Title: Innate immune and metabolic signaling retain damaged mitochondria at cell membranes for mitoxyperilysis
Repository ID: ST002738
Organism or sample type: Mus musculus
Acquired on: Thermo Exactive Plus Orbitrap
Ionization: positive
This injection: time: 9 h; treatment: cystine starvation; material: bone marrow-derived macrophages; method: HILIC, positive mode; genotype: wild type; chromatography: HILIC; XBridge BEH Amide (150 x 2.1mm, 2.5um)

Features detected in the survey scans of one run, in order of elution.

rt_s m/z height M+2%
283 397.1998 1.1e6 -
283 400.2105 6.7e5 -
283 124.0504 6.7e5 -
283 292.1912 6.3e5 -
283 252.1652 5.5e5 -
283 292.4422 5.1e5 -
283 223.0632 3.6e5 -
283 91.0541 2.9e5 -
283 600.4665 2.9e5 -
283 382.3151 2.7e5 -
285 128.1068 2.5e6 -
285 233.1742 1.7e6 -
285 193.1432 1.6e6 -
285 86.0428 1.4e6 -
285 150.1023 9.2e5 -
285 222.1695 7.2e5 -
285 383.1841 7.2e5 -
285 413.1948 4.9e5 -
285 428.2420 4.4e5 -
285 514.3096 3.6e5 -
285 268.2110 3.3e5 -
285 324.2733 2.9e5 -
287 125.0835 3.0e6 -
287 358.2575 2.8e6 -
287 135.1013 1.6e6 -
287 372.2185 1.0e6 -
287 111.0664 4.2e5 -
287 273.2692 3.4e5 -
287 498.3210 3.4e5 -
287 404.2621 3.2e5 -
287 193.1384 3.1e5 -
287 445.0377 2.3e5 -
289 142.1224 3.0e6 -
289 246.1804 2.3e6 -
289 138.0911 2.0e6 -
289 294.1901 6.0e5 -
289 124.1228 4.9e5 -
292 360.2366 2.9e6 -
292 165.0478 8.7e5 -
292 99.0789 8.6e5 -
292 221.1377 7.1e5 -
292 203.1274 6.1e5 -
294 158.1537 2.7e6 -
294 442.2883 2.7e6 -
294 170.1536 1.3e6 -
294 298.2810 1.2e6 -
294 353.2520 1.1e6 -
294 126.0659 9.1e5 -
294 266.1953 6.8e5 -
294 442.7897 6.5e5 -
294 72.0443 5.6e5 -
294 154.0972 4.1e5 -
294 463.7997 3.6e5 -
294 171.1376 2.9e5 -
294 309.5352 2.5e5 -
294 270.1439 2.4e5 -
294 634.7533 2.4e5 -
294 138.0979 2.4e5 -
294 125.0855 2.2e5 -
296 125.0837 3.0e6 -
296 201.1594 1.6e6 -
296 370.2785 1.4e6 -
296 405.2718 9.3e5 -
296 321.2748 8.9e5 -
296 169.1458 8.4e5 -
296 136.1119 7.3e5 -
296 540.0274 6.3e5 -
296 405.5225 5.7e5 -
296 113.0833 5.5e5 -
296 181.1332 4.8e5 -
296 189.1118 4.4e5 -
296 324.4187 4.0e5 -
296 227.1635 4.0e5 -
296 326.2677 3.0e5 -
296 123.0431 2.7e5 -
296 258.1691 2.5e5 -
296 82.0329 2.4e5 -
296 103.0864 2.2e5 -
296 324.6194 2.2e5 -
299 213.1592 2.5e6 -
299 635.3643 2.0e6 -
299 243.1695 1.8e6 -
299 358.2574 1.4e6 -
299 445.6346 9.9e5 -
299 111.0802 9.0e5 -
299 456.7920 8.8e5 -
299 215.1385 8.6e5 -
299 322.2105 5.9e5 -
299 637.3607 5.4e5 -
299 334.4773 5.2e5 -
299 304.8635 4.5e5 -
299 263.1270 3.2e5 -
299 394.2784 2.8e5 -
299 268.1744 2.6e5 -
301 98.0473 2.0e6 -
301 107.0602 2.0e6 -
301 68.0495 1.6e6 -
301 94.0524 9.7e5 -
301 380.2627 8.3e5 -
301 149.0947 6.8e5 -
301 215.1748 6.5e5 -
301 79.0289 5.0e5 -
301 125.0954 4.9e5 -
301 83.0238 4.6e5 -
301 69.0447 4.0e5 -
301 100.0585 4.0e5 -
301 108.0680 3.0e5 -
301 84.0443 2.8e5 -
301 61.0479 2.8e5 -
301 68.0367 2.5e5 -
301 119.0814 2.5e5 -
301 66.0339 2.4e5 -
301 108.0806 2.4e5 -
301 140.0578 2.2e5 -
303 352.2316 2.6e6 -
303 132.1017 2.3e6 -
303 526.3601 1.8e6 -
303 271.1530 1.5e6 -
303 176.1053 1.4e6 -
303 122.0712 1.4e6 -
303 351.2418 1.4e6 -
303 324.2004 1.1e6 -
303 120.0555 1.1e6 -
303 113.0595 1.1e6 -
303 138.0660 1.0e6 -
303 121.0633 9.4e5 -
303 113.0707 8.4e5 -
303 156.0765 8.0e5 -
303 95.0602 7.1e5 -
303 96.0680 5.5e5 -
303 112.0629 5.3e5 -
303 162.0897 4.5e5 -
303 100.0391 4.5e5 -
303 138.1024 4.2e5 -
303 289.1635 4.1e5 -
303 233.1377 4.0e5 -
303 399.2556 3.8e5 -
303 125.0707 2.9e5 -
303 278.1589 2.6e5 -
303 148.0866 2.2e5 -
305 179.0924 2.8e6 -
305 137.0946 2.3e6 -
305 112.0504 2.0e6 -
305 230.2108 1.6e6 -
305 219.1585 1.5e6 -
305 446.2159 1.2e6 -
305 317.1921 5.5e5 -
305 181.1081 3.9e5 -
305 86.0365 2.9e5 -
305 598.3805 2.7e5 -
308 87.0803 2.3e6 -
308 136.0867 1.9e6 -
308 259.1507 1.9e6 -
308 124.0762 1.6e6 -
308 172.1329 1.3e6 -
308 229.1540 4.4e5 -
308 263.2360 2.9e5 -
308 245.1892 2.5e5 -
308 134.0710 2.5e5 -
310 215.1248 3.1e6 -
310 127.0863 2.2e6 -
310 136.1119 1.3e6 -
310 284.1846 9.7e5 -
310 102.0911 8.9e5 -
310 80.0493 6.0e5 -
310 128.0703 3.8e5 -
312 138.0912 3.1e6 -
312 160.0753 3.1e6 -
312 413.1946 3.0e6 -
312 99.0439 2.8e6 -
312 121.1010 2.7e6 -
312 215.1273 2.3e6 -
312 141.0908 2.2e6 -
312 74.0599 2.1e6 -
312 111.0803 2.0e6 -
312 178.1074 2.0e6 -
312 99.0803 2.0e6 -
312 135.1013 2.0e6 -
312 181.1220 2.0e6 -
312 95.0854 1.9e6 -
312 295.1894 1.7e6 -
312 109.1011 1.7e6 -
312 139.1116 1.7e6 -
312 96.0806 1.5e6 -
312 245.1852 1.4e6 -
312 125.0959 1.2e6 -
312 151.1115 1.1e6 -
312 140.1068 1.0e6 -
312 170.1173 9.8e5 -
312 171.1012 9.7e5 -
312 113.0960 9.3e5 -
312 157.0846 9.2e5 -
312 126.0912 8.3e5 -
312 311.1842 7.2e5 -
312 81.0698 6.7e5 -
312 157.1221 6.3e5 -
312 74.0796 4.4e5 -
314 120.0806 3.1e6 -
314 137.0959 2.9e6 -
314 118.0649 2.7e6 -
314 100.1119 2.6e6 -
314 155.1064 2.2e6 -
314 279.1218 1.8e6 -
314 123.1166 1.7e6 -
314 100.0755 1.6e6 -
314 130.0861 1.6e6 -
314 155.1177 1.5e6 -
314 138.1276 1.3e6 -
314 179.1064 1.3e6 -
314 139.0752 1.2e6 -
314 153.0908 1.2e6 -
314 211.1325 1.1e6 -
314 131.0701 1.1e6 -
314 135.1166 9.9e5 -
314 149.0231 9.8e5 -
314 213.1481 9.8e5 -
314 167.1064 9.5e5 -
314 165.0908 8.7e5 -
314 152.1068 8.6e5 -
314 177.1271 7.7e5 -
314 163.1115 7.7e5 -
314 197.1170 7.2e5 -
314 168.1380 7.0e5 -
314 193.1222 6.9e5 -
314 171.1853 6.5e5 -
314 237.1479 6.5e5 -
314 169.0857 6.4e5 -
314 151.0751 6.4e5 -
314 112.0757 6.1e5 -
314 143.1541 6.0e5 -
314 159.1166 5.9e5 -
314 186.1486 5.7e5 -
314 90.0912 4.8e5 -
314 144.1017 4.5e5 -
317 208.1804 3.0e6 -
317 147.0650 3.0e6 -
317 177.1119 2.8e6 -
317 173.2010 2.7e6 -
317 124.1119 2.7e6 -
317 309.1256 2.5e6 -
317 360.2368 2.3e6 -
317 212.1489 2.2e6 -
317 210.1961 2.2e6 -
317 143.1177 2.0e6 -
317 209.1509 1.9e6 -
317 153.1384 1.7e6 -
317 121.9661 1.7e6 -
317 107.0854 1.4e6 -
317 105.9536 1.4e6 -
317 127.1228 1.3e6 -
317 152.1431 1.3e6 -
317 118.1225 1.3e6 -
317 111.0440 1.2e6 -
317 157.1333 1.2e6 -
317 128.0816 1.2e6 -
317 321.1298 1.1e6 -
317 128.1432 1.1e6 -
317 178.1588 1.1e6 -
317 141.1021 1.0e6 -
317 170.1285 1.0e6 -
317 169.1696 1.0e6 -
317 87.0916 9.9e5 -
317 170.1537 9.8e5 -
317 201.1231 9.6e5 -
317 194.1537 6.8e5 -
317 346.2212 6.7e5 -
317 142.0861 6.7e5 -
317 123.9641 6.5e5 -
317 172.1692 4.5e5 -
317 184.2057 4.3e5 -
317 109.0757 3.5e5 -
319 887.5606 2.4e6 -
319 372.2580 2.1e6 -
319 629.5489 1.7e6 -
319 782.5657 1.2e6 -
319 885.5445 9.3e5 -
319 353.1152 8.8e5 -
319 808.5822 7.0e5 -
321 603.5333 2.6e6 -
321 599.5019 1.5e6 -
321 784.5818 1.2e6 -
321 601.5179 8.4e5 -
321 129.1021 6.3e5 -
321 880.5870 5.6e5 -
321 747.6067 4.1e5 -
321 171.1125 3.2e5 -
321 757.5533 2.6e5 -
321 179.1176 2.5e5 -
323 704.5194 1.6e6 -
323 730.5353 1.4e6 -
323 123.0906 1.2e6 -
323 123.0187 1.0e6 -
323 575.5018 9.3e5 -
323 520.3318 9.0e5 -
323 746.5671 8.7e5 -
323 718.5715 7.6e5 -
323 788.5399 5.3e5 -
323 863.5608 5.0e5 -
323 605.5503 4.6e5 -
323 720.5515 4.4e5 -
323 408.2116 4.2e5 -
323 382.3666 3.5e5 -
323 725.5279 3.5e5 -
323 132.0765 3.3e5 -
323 837.5432 3.0e5 -
323 578.5206 2.5e5 -
323 453.2697 2.5e5 -
323 117.1102 2.4e5 -
323 137.0456 2.2e5 -
326 706.5353 2.6e6 12
326 80.0493 1.7e6 -
326 79.0413 1.4e6 -
326 790.5562 6.9e5 -
326 537.2587 6.9e5 -
326 762.5240 6.3e5 -
326 718.5354 5.4e5 -
326 78.0336 5.3e5 -
326 564.3572 4.5e5 -
326 744.5512 4.0e5 -
326 119.0603 3.7e5 -
326 254.2219 3.2e5 -
326 836.5385 2.9e5 -
328 123.0192 1.5e6 -
328 136.0616 1.5e6 -
328 130.1588 1.2e6 -
328 123.0911 9.7e5 -
328 610.1815 8.5e5 26
328 123.0921 6.9e5 -
328 702.5403 4.3e5 -
328 145.0969 4.1e5 -
328 678.5034 3.8e5 -
328 123.0404 3.0e5 -
328 159.1125 2.6e5 -
328 123.0732 2.3e5 -
330 128.0704 6.5e5 -
330 157.9744 3.8e5 -
333 138.0911 1.3e6 -
333 74.1130 2.8e5 -
335 291.1459 6.6e5 -
335 74.1133 2.3e5 -
338 196.1805 3.5e5 -
340 76.0392 1.0e6 -
340 99.0915 7.4e5 -
340 115.0501 6.0e5 -
340 86.0837 2.9e5 -
342 101.0344 2.9e6 -
342 125.0819 1.3e6 -
342 142.0973 3.2e5 -
342 74.0795 2.5e5 -
345 156.0867 6.6e5 -
345 126.0933 2.2e5 -
345 157.1777 2.2e5 -
347 124.0761 1.4e6 -
347 83.0489 1.0e6 -
347 139.1115 4.3e5 -
349 157.1351 1.2e6 -
349 103.0864 2.4e5 -
352 156.1900 4.0e5 -
361 160.0741 4.1e5 -
361 86.0365 3.2e5 -
361 82.0327 2.5e5 -
363 179.0924 2.9e6 -
363 112.0504 2.9e6 -
363 137.0946 2.4e6 -
363 269.2466 1.7e6 -
363 68.0495 1.4e6 -
363 243.1696 1.1e6 -
363 202.1084 1.1e6 -
363 120.0555 1.1e6 -
363 113.0708 1.1e6 -
363 95.0602 7.3e5 -
363 265.2517 6.2e5 -
363 72.0443 5.9e5 -
363 295.2621 5.7e5 -
363 96.0555 5.4e5 -
363 138.1024 5.3e5 -
363 100.0391 5.0e5 -
363 79.0290 4.6e5 -
363 282.1802 3.8e5 -
363 69.0447 3.8e5 -
363 125.0707 3.6e5 -
363 95.0854 3.1e5 -
363 169.0841 3.1e5 -
363 326.2677 2.7e5 -
363 243.1821 2.5e5 -
363 66.0339 2.4e5 -
363 247.2412 2.2e5 -
365 107.0602 2.1e6 9
365 136.0868 1.9e6 -
365 122.0712 1.8e6 -
365 161.0819 1.6e6 -
365 165.0768 1.3e6 -
365 110.0711 9.2e5 -
365 150.1024 7.8e5 -
365 95.0238 5.8e5 -
365 126.1023 5.2e5 -
365 119.0814 4.2e5 -
365 299.2933 3.9e5 -
365 181.1080 3.8e5 -
365 151.0976 3.3e5 -
